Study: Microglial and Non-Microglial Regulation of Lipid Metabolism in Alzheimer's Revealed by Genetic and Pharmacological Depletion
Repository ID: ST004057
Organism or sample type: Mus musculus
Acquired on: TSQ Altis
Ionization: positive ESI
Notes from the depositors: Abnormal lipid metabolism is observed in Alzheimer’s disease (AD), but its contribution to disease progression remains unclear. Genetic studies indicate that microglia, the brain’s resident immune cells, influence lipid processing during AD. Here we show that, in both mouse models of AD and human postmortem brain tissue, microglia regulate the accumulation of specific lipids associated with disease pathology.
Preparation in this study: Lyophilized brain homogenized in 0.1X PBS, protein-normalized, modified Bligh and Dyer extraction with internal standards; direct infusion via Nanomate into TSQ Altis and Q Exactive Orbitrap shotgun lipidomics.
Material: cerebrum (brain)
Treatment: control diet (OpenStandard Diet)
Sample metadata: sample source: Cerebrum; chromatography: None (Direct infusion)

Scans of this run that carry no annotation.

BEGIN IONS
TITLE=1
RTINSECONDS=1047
432.186 100
488.337 41
486.159 33
532.218 32
508.281 25
472.238 23
470.267 20
533.264 15
423.179 13
445.258 13
536.185 12
433.341 12
460.392 11
509.320 11
END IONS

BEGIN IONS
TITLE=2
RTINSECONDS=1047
432.207 100
488.226 18
532.256 17
486.340 16
433.326 15
444.297 14
508.186 14
565.250 13
503.585 12
575.002 12
530.250 12
469.941 11
434.306 11
489.347 11
END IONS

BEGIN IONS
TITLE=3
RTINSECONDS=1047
432.238 100
532.267 32
488.263 25
433.240 24
444.297 18
508.212 17
533.188 15
470.295 14
490.183 13
431.407 11
460.359 11
486.397 11
544.430 10
489.191 9
END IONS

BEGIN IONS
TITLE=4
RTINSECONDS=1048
432.195 100
532.276 30
508.246 18
470.303 18
433.471 17
500.254 14
486.221 14
488.385 12
514.359 11
432.940 11
512.000 10
471.353 9
459.681 9
537.491 8
END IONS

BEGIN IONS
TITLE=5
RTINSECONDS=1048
432.211 100
532.194 47
534.667 23
489.350 21
488.367 21
533.367 15
508.196 14
433.384 14
470.274 11
476.918 11
431.385 8
471.418 8
560.413 7
439.253 6
END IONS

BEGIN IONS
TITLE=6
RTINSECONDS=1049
432.155 100
532.240 39
488.273 18
486.246 18
433.207 15
460.181 13
472.318 13
519.750 12
458.374 10
421.502 10
531.272 10
465.251 9
431.180 9
508.058 8
END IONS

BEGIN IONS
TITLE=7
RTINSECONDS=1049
432.236 100
532.156 39
486.229 22
488.311 21
508.214 15
570.334 14
534.850 13
487.474 13
472.355 12
444.174 11
460.342 11
449.921 11
433.292 10
489.122 10
END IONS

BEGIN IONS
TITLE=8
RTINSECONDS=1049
432.155 100
532.416 41
488.419 32
508.458 31
487.554 27
497.376 26
433.297 25
486.955 23
460.469 23
564.252 20
457.962 18
472.144 18
486.219 15
580.585 15
END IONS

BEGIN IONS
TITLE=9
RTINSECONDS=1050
432.090 100
532.188 42
433.199 30
488.300 30
460.094 26
445.239 22
486.294 19
431.065 16
508.377 15
487.406 14
588.583 14
470.211 14
448.050 10
444.059 10
END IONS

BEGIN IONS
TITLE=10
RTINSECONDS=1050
432.227 100
488.290 66
532.235 50
486.198 30
444.323 24
460.315 23
533.379 19
559.573 19
539.439 19
534.444 18
470.305 16
441.252 15
508.143 15
433.376 13
END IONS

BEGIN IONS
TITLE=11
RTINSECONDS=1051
432.260 100
532.314 49
488.289 26
470.221 18
433.239 13
460.186 12
528.723 12
536.309 11
535.725 11
459.499 10
409.221 10
533.126 10
507.136 9
471.301 9
END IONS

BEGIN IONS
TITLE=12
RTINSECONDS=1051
432.276 100
532.216 30
488.291 29
433.053 24
431.273 24
508.282 23
473.499 19
485.992 15
472.142 15
533.261 14
470.282 13
460.298 12
536.158 11
444.256 11
END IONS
